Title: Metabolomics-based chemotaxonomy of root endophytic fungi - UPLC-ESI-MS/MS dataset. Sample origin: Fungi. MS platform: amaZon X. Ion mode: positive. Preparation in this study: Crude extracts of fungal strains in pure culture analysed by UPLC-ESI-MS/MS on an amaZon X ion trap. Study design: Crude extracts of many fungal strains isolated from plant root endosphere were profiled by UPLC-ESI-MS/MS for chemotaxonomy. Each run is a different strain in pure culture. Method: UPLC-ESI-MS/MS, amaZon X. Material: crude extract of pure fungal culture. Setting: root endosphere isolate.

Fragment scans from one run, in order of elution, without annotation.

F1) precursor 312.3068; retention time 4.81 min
103.099 / 8
117.096 / 22
118.156 / 5
121.018 / 14
136.079 / 8
137.096 / 6
138.041 / 4
143.034 / 27
143.967 / 6
145.052 / 100
146.007 / 5
162.034 / 22
175.088 / 8
176.017 / 18
177.043 / 76
178.078 / 19
188.027 / 54
189.080 / 10
192.168 / 10
202.958 / 5
218.011 / 30
219.125 / 5
235.008 / 7
236.099 / 6
254.045 / 12
254.998 / 5
262.985 / 4
268.076 / 24
268.943 / 5
280.061 / 8
282.063 / 10
283.101 / 7
293.008 / 9
294.062 / 10
295.038 / 13
297.014 / 7

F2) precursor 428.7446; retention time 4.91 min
156.961 / 10
159.064 / 12
164.171 / 8
174.997 / 5
178.212 / 7
185.031 / 9
205.096 / 6
208.959 / 8
225.180 / 5
228.177 / 6
237.071 / 7
251.241 / 5
267.112 / 10
272.219 / 22
290.239 / 6
291.959 / 6
298.231 / 6
303.117 / 5
328.051 / 6
337.117 / 13
357.146 / 6
357.350 / 13
362.142 / 10
368.024 / 6
376.301 / 5
382.928 / 5
385.996 / 9
392.331 / 7
396.352 / 25
397.337 / 7
398.262 / 6
400.027 / 5
410.298 / 100
410.997 / 6
411.298 / 31
412.239 / 42

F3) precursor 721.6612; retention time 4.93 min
224.022 / 2
251.272 / 2
310.272 / 2
350.147 / 5
371.148 / 2
380.116 / 2
382.201 / 4
394.324 / 10
395.314 / 4
396.323 / 10
412.298 / 33
413.278 / 21
414.302 / 6
415.240 / 4
420.959 / 2
544.209 / 2
558.389 / 3
574.312 / 94
575.311 / 40
576.278 / 50
576.545 / 3
577.301 / 17
611.897 / 2
628.367 / 5
647.365 / 2
648.492 / 6
656.179 / 2
683.930 / 2
686.116 / 2
701.848 / 4
703.212 / 3
704.392 / 100
705.340 / 33
705.513 / 10
706.474 / 2
713.218 / 3

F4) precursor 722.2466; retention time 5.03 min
396.345 / 3
414.369 / 1
558.302 / 4
559.321 / 2
574.365 / 1
575.372 / 1
576.342 / 9
576.484 / 1
577.328 / 2
704.410 / 100
704.694 / 5
705.355 / 47
706.345 / 11
720.338 / 1

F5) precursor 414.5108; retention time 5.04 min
126.152 / 13
145.144 / 9
155.116 / 9
165.048 / 13
166.085 / 11
175.028 / 11
206.161 / 29
209.053 / 10
221.242 / 15
222.845 / 34
225.804 / 10
227.812 / 10
237.963 / 11
239.084 / 10
253.107 / 10
263.866 / 9
270.010 / 58
273.272 / 9
274.985 / 10
316.008 / 11
324.070 / 21
326.085 / 14
343.240 / 12
360.066 / 100
370.192 / 26
371.300 / 17
373.959 / 17
381.119 / 16
395.000 / 25
395.244 / 11
396.248 / 38
396.475 / 9
397.112 / 17
397.335 / 20
398.432 / 9
404.776 / 13

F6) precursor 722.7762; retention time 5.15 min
337.193 / 3
365.180 / 2
378.276 / 1
395.240 / 1
396.277 / 2
410.232 / 1
412.336 / 6
413.311 / 2
414.336 / 4
480.223 / 2
558.311 / 2
559.321 / 4
560.424 / 2
574.321 / 9
575.302 / 5
576.315 / 18
577.323 / 6
578.346 / 1
609.240 / 1
702.445 / 2
702.769 / 1
703.395 / 1
703.964 / 1
704.429 / 100
704.773 / 1
705.388 / 46
706.397 / 53
707.312 / 1
720.370 / 44

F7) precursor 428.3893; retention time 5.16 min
133.078 / 4
145.128 / 7
152.026 / 5
157.176 / 4
181.016 / 4
192.176 / 4
198.966 / 7
229.112 / 5
243.025 / 4
257.127 / 5
258.149 / 4
289.148 / 5
298.085 / 5
299.022 / 5
338.991 / 4
354.121 / 5
364.031 / 3
368.138 / 5
381.884 / 4
382.213 / 4
384.152 / 3
387.046 / 3
391.678 / 8
392.241 / 7
394.254 / 9
398.216 / 7
400.331 / 7
408.164 / 3
409.088 / 4
409.256 / 8
409.803 / 5
410.253 / 56
411.227 / 26
412.310 / 75
413.159 / 5
426.276 / 100

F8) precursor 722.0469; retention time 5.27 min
380.334 / 1
394.342 / 4
395.334 / 3
396.341 / 3
412.311 / 24
413.304 / 8
414.338 / 9
415.312 / 4
574.339 / 48
575.315 / 27
576.303 / 30
577.331 / 7
578.309 / 1
704.376 / 18
705.361 / 8
720.376 / 100

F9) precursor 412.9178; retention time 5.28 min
131.087 / 8
141.108 / 12
143.034 / 11
145.070 / 24
149.113 / 11
150.122 / 31
152.161 / 49
153.097 / 13
154.148 / 7
155.058 / 16
157.035 / 26
162.066 / 12
164.140 / 48
166.144 / 100
167.106 / 10
169.086 / 50
176.155 / 17
178.197 / 19
183.148 / 9
202.124 / 14
204.232 / 8
211.100 / 17
220.193 / 16
239.120 / 12
249.058 / 8
254.071 / 7
256.160 / 8
269.306 / 7
270.214 / 7
342.233 / 7
383.892 / 10
392.163 / 12
394.285 / 97
396.290 / 24
402.836 / 10
403.897 / 8

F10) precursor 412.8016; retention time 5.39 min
137.134 / 12
142.056 / 9
145.068 / 11
150.109 / 22
152.079 / 13
156.146 / 9
157.163 / 20
164.118 / 17
166.134 / 10
171.096 / 8
178.148 / 11
181.064 / 11
211.104 / 9
223.142 / 12
256.164 / 11
283.219 / 11
296.098 / 10
325.226 / 10
326.054 / 11
338.084 / 9
340.307 / 12
341.302 / 16
364.262 / 9
368.242 / 22
369.089 / 10
370.352 / 83
380.321 / 31
381.211 / 10
382.307 / 100
387.796 / 10
392.206 / 11
393.213 / 19
394.205 / 42
395.363 / 40
396.259 / 30
403.334 / 8

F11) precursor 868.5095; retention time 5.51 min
371.116 / 1
378.329 / 53
379.267 / 9
379.426 / 4
394.457 / 2
396.284 / 11
397.322 / 6
398.316 / 2
414.331 / 26
415.268 / 5
416.312 / 2
442.341 / 2
576.272 / 5
576.427 / 2
577.371 / 4
702.328 / 3
703.335 / 2
704.357 / 7
705.229 / 1
705.539 / 2
720.427 / 4
721.318 / 1
722.387 / 100
723.339 / 41
723.508 / 10
724.019 / 1
724.389 / 16
724.531 / 4
764.147 / 1
794.206 / 1
850.421 / 43
851.474 / 17
857.553 / 1
866.408 / 13
866.849 / 1
868.514 / 14

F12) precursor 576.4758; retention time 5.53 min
177.103 / 3
199.032 / 8
205.065 / 2
244.164 / 2
253.294 / 2
326.213 / 6
378.337 / 5
379.294 / 4
380.307 / 4
396.381 / 7
398.289 / 7
414.388 / 17
415.411 / 9
416.345 / 8
447.866 / 2
461.174 / 3
462.172 / 3
500.996 / 3
503.195 / 2
516.232 / 4
516.866 / 4
529.689 / 2
530.179 / 3
532.099 / 3
533.140 / 3
536.835 / 4
538.954 / 2
546.055 / 2
547.334 / 2
557.199 / 6
558.319 / 100
559.300 / 32
559.607 / 2
560.256 / 14
562.053 / 2
568.779 / 5

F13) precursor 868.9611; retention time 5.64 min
378.267 / 8
379.276 / 3
380.321 / 2
394.391 / 2
396.323 / 14
397.339 / 4
398.270 / 6
399.368 / 2
414.320 / 11
415.240 / 3
416.339 / 14
426.360 / 3
560.303 / 6
578.303 / 3
579.242 / 1
704.376 / 10
705.446 / 8
706.350 / 17
707.462 / 5
709.836 / 2
720.392 / 11
721.415 / 7
722.420 / 56
723.402 / 22
724.379 / 83
725.401 / 8
822.016 / 2
829.084 / 2
837.553 / 2
848.857 / 1
849.561 / 2
850.463 / 52
851.477 / 31
852.496 / 13
866.413 / 100
867.415 / 20

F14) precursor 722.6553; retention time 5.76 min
271.255 / 1
378.362 / 2
379.241 / 1
380.227 / 2
394.256 / 1
395.217 / 1
396.322 / 3
398.353 / 10
399.301 / 3
412.314 / 2
414.296 / 2
415.338 / 1
559.157 / 1
560.338 / 21
561.312 / 9
562.352 / 2
574.365 / 2
575.336 / 1
576.262 / 5
577.311 / 2
578.332 / 2
588.116 / 1
678.084 / 1
704.410 / 100
705.382 / 29
706.409 / 10
720.302 / 10

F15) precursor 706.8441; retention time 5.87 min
366.245 / 3
367.287 / 1
368.207 / 1
380.254 / 8
381.336 / 3
398.329 / 40
399.279 / 10
426.212 / 1
498.366 / 1
560.342 / 100
561.347 / 45
562.318 / 10
563.272 / 2

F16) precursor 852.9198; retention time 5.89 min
380.374 / 2
398.285 / 15
399.332 / 9
560.443 / 1
561.240 / 1
688.522 / 1
706.375 / 100
707.372 / 45
708.320 / 10
709.273 / 2

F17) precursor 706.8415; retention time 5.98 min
366.336 / 2
380.332 / 7
381.337 / 1
398.341 / 33
399.321 / 11
400.375 / 1
440.402 / 1
560.338 / 100
560.649 / 4
561.308 / 40
562.330 / 6
704.362 / 9

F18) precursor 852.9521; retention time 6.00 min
380.293 / 3
398.361 / 21
399.341 / 8
560.352 / 2
706.415 / 100
707.412 / 46
708.389 / 15
709.400 / 1
850.453 / 1

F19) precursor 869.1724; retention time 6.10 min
366.313 / 3
380.292 / 3
381.335 / 2
398.336 / 59
399.379 / 16
400.255 / 3
560.374 / 6
561.469 / 3
704.331 / 3
706.421 / 100
707.412 / 51
708.425 / 12
718.394 / 1
720.332 / 2
720.609 / 2
722.394 / 97
723.379 / 47
724.344 / 12
725.412 / 2
755.565 / 1
776.335 / 1
792.370 / 1
830.241 / 2
838.372 / 1
849.131 / 1
850.460 / 2
864.466 / 31
865.482 / 16
866.509 / 14
867.531 / 2

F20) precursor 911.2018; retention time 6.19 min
380.358 / 5
397.214 / 6
398.334 / 49
399.296 / 12
533.998 / 2
536.940 / 3
703.277 / 2
704.383 / 2
706.410 / 28
707.425 / 10
708.439 / 2
747.382 / 2
764.420 / 100
765.405 / 52
766.401 / 10
782.807 / 2
826.105 / 2
836.338 / 4
850.478 / 26
851.432 / 17
852.503 / 3
854.038 / 2
854.350 / 4
862.469 / 3
863.270 / 2
863.593 / 2
863.851 / 2
874.366 / 4
878.323 / 2
881.099 / 2
889.847 / 2
890.131 / 5
890.822 / 3
891.221 / 3
901.235 / 2
908.533 / 2

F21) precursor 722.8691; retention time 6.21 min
222.147 / 4
249.272 / 4
252.988 / 5
395.212 / 4
396.381 / 8
397.166 / 10
412.325 / 8
413.334 / 28
414.377 / 9
419.991 / 3
450.922 / 6
482.897 / 6
493.090 / 3
521.236 / 14
543.104 / 5
559.378 / 7
560.085 / 4
574.404 / 10
575.295 / 69
576.348 / 33
578.411 / 5
579.234 / 3
592.904 / 4
608.179 / 4
634.679 / 8
642.459 / 5
648.647 / 5
652.033 / 5
663.034 / 4
673.274 / 4
675.054 / 6
675.842 / 4
704.372 / 100
705.353 / 51
706.354 / 19
720.490 / 10

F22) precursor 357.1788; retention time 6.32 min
107.025 / 1
109.060 / 3
125.120 / 49
126.164 / 2
127.089 / 2
139.126 / 2
143.077 / 1
152.998 / 1
167.154 / 6
177.037 / 2
194.137 / 3
195.093 / 11
196.896 / 1
213.107 / 24
215.069 / 5
230.063 / 1
241.277 / 1
251.015 / 2
269.083 / 6
292.935 / 2
297.257 / 1
312.116 / 2
321.028 / 2
321.678 / 2
327.202 / 2
334.759 / 1
337.203 / 2
338.043 / 2
338.268 / 1
339.078 / 100
339.746 / 1
340.041 / 4

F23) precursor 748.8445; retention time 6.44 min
338.241 / 1
341.297 / 1
366.262 / 2
367.345 / 1
368.353 / 1
380.307 / 4
381.340 / 2
382.328 / 1
398.363 / 7
440.342 / 4
441.334 / 3
526.348 / 6
527.309 / 2
542.226 / 2
543.212 / 2
544.338 / 2
560.369 / 2
588.358 / 1
589.084 / 1
602.321 / 100
603.308 / 53
604.305 / 6
605.334 / 1
644.456 / 1
648.679 / 1
665.835 / 1
671.830 / 1
687.227 / 2
688.349 / 14
689.369 / 4
690.292 / 1
690.527 / 1
713.064 / 1
732.415 / 1
746.370 / 3

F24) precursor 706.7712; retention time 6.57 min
339.334 / 1
366.406 / 1
380.305 / 5
381.310 / 1
397.312 / 1
398.307 / 39
399.338 / 14
558.266 / 1
560.322 / 100
561.313 / 41
562.326 / 8
628.362 / 1
632.209 / 1
695.552 / 2

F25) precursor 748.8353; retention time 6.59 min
374.074 / 7
380.316 / 11
397.199 / 10
399.366 / 4
417.099 / 4
501.275 / 5
504.100 / 4
526.279 / 5
560.328 / 6
588.099 / 5
599.988 / 8
602.348 / 100
603.340 / 28
604.282 / 6
616.382 / 4
661.836 / 8
665.459 / 6
671.878 / 4
682.282 / 5
683.449 / 4
688.341 / 17
700.973 / 7
701.734 / 4
702.889 / 6
703.346 / 5
712.240 / 4
716.949 / 4
720.326 / 5
726.242 / 4
728.787 / 4
729.180 / 5
729.546 / 4
730.170 / 8
740.334 / 4
746.331 / 7
746.551 / 4

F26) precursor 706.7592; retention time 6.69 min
366.300 / 3
367.299 / 1
380.326 / 5
381.178 / 2
381.351 / 1
398.325 / 29
399.249 / 8
399.380 / 1
400.407 / 1
559.366 / 1
560.308 / 100
561.310 / 37
562.353 / 8
602.150 / 1
616.003 / 1
660.936 / 1
674.805 / 1
689.252 / 2

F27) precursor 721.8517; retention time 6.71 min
211.153 / 10
213.074 / 12
249.114 / 10
251.146 / 22
269.145 / 14
274.179 / 9
279.127 / 12
289.163 / 17
293.034 / 10
297.170 / 31
307.172 / 10
319.053 / 14
321.210 / 19
377.289 / 34
378.125 / 8
378.335 / 7
380.441 / 10
395.286 / 37
397.346 / 19
413.295 / 48
415.313 / 25
554.210 / 8
575.329 / 32
576.288 / 13
577.298 / 8
596.835 / 10
608.397 / 9
641.116 / 17
644.991 / 9
657.968 / 7
682.805 / 8
688.428 / 8
690.928 / 12
703.311 / 100
704.423 / 28
705.273 / 10

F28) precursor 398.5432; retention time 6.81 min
115.022 / 12
126.152 / 16
131.083 / 8
140.989 / 5
141.991 / 6
143.097 / 27
147.142 / 18
155.022 / 9
157.127 / 100
158.114 / 5
159.083 / 10
173.105 / 2
174.135 / 2
176.084 / 11
185.208 / 3
195.147 / 7
197.082 / 17
198.236 / 3
221.239 / 4
226.084 / 15
243.113 / 5
253.126 / 44
270.991 / 15
327.232 / 38
339.212 / 10
354.271 / 11
355.237 / 4
368.383 / 33
369.928 / 9
380.301 / 34
382.241 / 7
383.273 / 17

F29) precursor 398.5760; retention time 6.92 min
119.116 / 26
121.121 / 10
126.081 / 23
129.111 / 8
130.923 / 12
132.963 / 10
142.058 / 26
143.093 / 8
145.078 / 18
147.120 / 16
150.110 / 10
157.091 / 40
159.168 / 22
166.056 / 9
169.084 / 8
173.037 / 8
197.045 / 26
204.172 / 8
211.135 / 20
221.986 / 8
253.207 / 25
274.053 / 9
310.131 / 13
327.195 / 67
328.202 / 16
351.966 / 13
354.009 / 9
355.275 / 13
358.995 / 9
368.231 / 11
380.385 / 20
381.387 / 9
382.151 / 19
382.367 / 9
383.316 / 29
396.302 / 100

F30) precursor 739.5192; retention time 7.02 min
253.177 / 24
271.183 / 26
395.205 / 9
411.226 / 5
413.243 / 21
414.319 / 4
429.327 / 11
430.216 / 4
431.287 / 27
432.258 / 5
434.130 / 4
575.257 / 14
576.910 / 3
577.332 / 10
578.274 / 3
579.160 / 19
580.255 / 5
591.265 / 14
593.312 / 48
594.255 / 22
599.397 / 6
663.300 / 12
664.328 / 6
681.358 / 4
691.035 / 5
697.804 / 4
698.345 / 4
708.036 / 3
709.238 / 3
717.398 / 5
719.328 / 14
720.347 / 7
720.821 / 4
721.348 / 100
722.328 / 24
729.370 / 7

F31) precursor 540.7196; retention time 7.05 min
380.267 / 17
381.361 / 9
426.253 / 13
428.252 / 16
439.120 / 12
440.341 / 100
441.370 / 12
442.471 / 12
454.769 / 8
466.000 / 17
467.962 / 8
475.344 / 16
477.111 / 8
480.072 / 10
488.164 / 10
493.037 / 8
494.272 / 13
494.895 / 10
496.265 / 18
498.582 / 9
503.156 / 14
504.147 / 18
504.874 / 10
508.129 / 16
509.136 / 9
514.147 / 9
517.811 / 8
521.155 / 15
521.360 / 9
521.591 / 11
522.187 / 30
522.583 / 13
522.843 / 11
523.244 / 23
524.161 / 14
530.022 / 8

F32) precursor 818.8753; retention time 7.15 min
380.311 / 2
398.381 / 3
399.397 / 1
426.284 / 1
427.251 / 1
558.332 / 6
559.278 / 5
560.323 / 4
672.427 / 11
673.455 / 5
674.480 / 1
691.522 / 1
702.339 / 1
704.388 / 100
705.379 / 35
706.353 / 14
707.425 / 3
774.443 / 10
775.489 / 4
776.387 / 2
788.459 / 3
789.427 / 1
816.502 / 2

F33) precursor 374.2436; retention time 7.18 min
172.941 / 1
188.116 / 1
271.043 / 4
274.092 / 89
275.071 / 13
286.241 / 1
318.066 / 100
319.037 / 11
337.162 / 1
345.077 / 1
349.759 / 1
351.099 / 2
355.094 / 2
356.120 / 2
357.233 / 2
362.004 / 2
364.991 / 1

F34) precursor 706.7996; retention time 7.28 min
366.243 / 1
380.337 / 4
381.377 / 1
398.298 / 27
399.269 / 8
426.272 / 1
480.241 / 2
491.303 / 1
549.782 / 1
554.026 / 2
560.322 / 100
561.313 / 40
562.256 / 5
585.332 / 1
587.303 / 1
590.272 / 1
602.512 / 1
607.148 / 2
608.724 / 1
621.961 / 2
630.368 / 1
631.554 / 1
644.291 / 2
649.617 / 1
659.215 / 1
664.304 / 1
670.246 / 2
674.884 / 4
680.085 / 1
686.737 / 1
686.964 / 1
687.270 / 3
688.418 / 2
689.331 / 2
689.942 / 1
704.341 / 2

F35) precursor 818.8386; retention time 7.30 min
380.290 / 5
381.340 / 2
396.327 / 1
398.367 / 12
399.365 / 4
426.326 / 2
558.347 / 4
559.431 / 1
560.445 / 1
672.397 / 5
673.406 / 2
704.416 / 100
705.372 / 38
706.396 / 17
707.417 / 5
758.831 / 1
774.397 / 4
774.628 / 1
775.452 / 3
788.431 / 3
799.211 / 2
802.461 / 1
806.835 / 1

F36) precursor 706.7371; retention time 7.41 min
366.305 / 2
380.271 / 4
381.341 / 5
396.170 / 1
398.303 / 38
399.346 / 8
466.208 / 1
506.116 / 1
525.156 / 1
528.243 / 1
536.454 / 2
548.899 / 1
560.326 / 100
561.323 / 34
562.379 / 5
563.462 / 1
587.163 / 2
605.243 / 1
608.647 / 1
615.118 / 4
616.383 / 3
643.164 / 1
643.823 / 1
644.960 / 1
651.432 / 1
660.769 / 2
661.586 / 1
665.181 / 1
667.118 / 1
671.280 / 1
683.797 / 1
684.645 / 2
686.976 / 4
688.103 / 1
690.418 / 2
704.441 / 2

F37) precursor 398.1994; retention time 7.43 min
133.154 / 30
144.995 / 31
147.158 / 32
157.066 / 79
159.126 / 26
191.118 / 27
227.122 / 32
253.092 / 58
254.104 / 47
255.141 / 28
269.142 / 32
271.256 / 33
279.959 / 48
295.989 / 27
310.106 / 56
319.855 / 31
327.330 / 55
334.233 / 32
339.186 / 31
352.112 / 35
353.070 / 53
361.207 / 26
363.005 / 27
363.317 / 27
368.281 / 37
373.745 / 54
375.885 / 49
378.107 / 70
378.783 / 42
379.051 / 90
380.166 / 100
381.141 / 40
381.364 / 45
383.935 / 30
388.898 / 36
396.287 / 81

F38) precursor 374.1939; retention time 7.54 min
223.055 / 2
242.146 / 2
269.016 / 18
270.084 / 2
274.085 / 87
275.049 / 13
283.169 / 1
302.038 / 1
303.055 / 1
318.047 / 100
319.081 / 11
327.118 / 1
333.061 / 1
337.156 / 1
354.125 / 2
354.402 / 2
355.183 / 8
356.000 / 2
356.284 / 2
357.210 / 2
364.052 / 1

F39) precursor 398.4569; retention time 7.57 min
119.147 / 17
150.167 / 15
199.065 / 18
227.026 / 44
249.991 / 15
253.173 / 25
257.039 / 17
269.198 / 19
283.241 / 18
299.944 / 26
310.154 / 76
322.999 / 16
327.219 / 20
336.842 / 16
337.182 / 28
338.177 / 25
339.027 / 21
340.298 / 25
341.156 / 17
352.171 / 33
353.011 / 46
355.208 / 24
363.047 / 26
367.232 / 42
371.336 / 17
374.239 / 24
374.444 / 36
376.368 / 21
377.047 / 16
379.222 / 98
380.189 / 100
380.973 / 26
381.246 / 25
382.204 / 39
396.249 / 66
396.702 / 19

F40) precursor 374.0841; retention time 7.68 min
249.009 / 1
269.132 / 3
270.050 / 2
274.042 / 89
275.055 / 12
288.136 / 1
317.054 / 1
318.057 / 100
319.045 / 13
329.176 / 1
331.139 / 1
346.097 / 2
353.409 / 1
354.037 / 1
354.359 / 1
355.218 / 4
355.915 / 2
356.420 / 2
357.027 / 1
370.338 / 1
